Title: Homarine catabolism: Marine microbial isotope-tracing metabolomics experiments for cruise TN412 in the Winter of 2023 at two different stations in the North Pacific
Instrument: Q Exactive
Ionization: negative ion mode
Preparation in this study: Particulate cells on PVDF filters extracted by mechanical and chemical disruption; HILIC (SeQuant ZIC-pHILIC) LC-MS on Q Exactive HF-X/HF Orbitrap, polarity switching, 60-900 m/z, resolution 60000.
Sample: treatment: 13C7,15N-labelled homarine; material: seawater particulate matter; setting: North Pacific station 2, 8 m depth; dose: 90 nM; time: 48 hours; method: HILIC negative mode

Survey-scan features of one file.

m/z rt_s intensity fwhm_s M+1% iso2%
143.107 107 7.8e5 8 11 -
159.084 110 7.9e5 9 9 -
109.040 111 1.4e6 36 - -
65.013 114 9.8e5 17 - -
61.987 115 1.9e6 11 - -
91.029 115 1.5e6 40 - -
82.040 115 1.1e6 16 - -
132.056 115 1.0e6 20 - -
207.012 119 2.5e6 6 11 4
132.056 125 8.4e5 9 - -
109.040 128 1.2e6 5 - -
149.060 132 5.3e5 6 10 -
115.075 133 1.3e6 5 7 -
91.021 134 3.9e6 5 - -
171.011 134 1.2e6 5 7 7
61.987 135 1.8e6 4 - -
94.979 135 7.2e5 133 - -
255.233 135 5.6e5 420 - -
135.044 138 5.6e5 4 - -
132.056 139 1.2e6 5 10 -
105.045 140 6.4e5 5 - -
109.040 140 1.7e6 13 - -
82.040 140 9.9e5 7 4 -
92.024 140 9.1e5 6 6 -
68.013 140 7.2e5 12 - -
136.051 140 5.3e5 16 - -
61.987 141 1.8e6 6 - -
82.029 144 5.7e5 15 - -
107.035 146 2.8e6 13 - -
61.987 146 1.9e6 10 - -
132.056 146 1.4e6 8 - -
121.051 146 9.7e5 13 - -
120.056 146 8.0e5 16 - -
105.045 148 7.1e5 11 - -
107.036 162 8.7e5 5 - -
61.987 165 1.9e6 11 - -
82.040 171 9.5e5 4 - -
81.045 172 5.7e5 26 - -
105.045 176 6.8e5 20 - -
83.024 177 2.5e6 27 - -
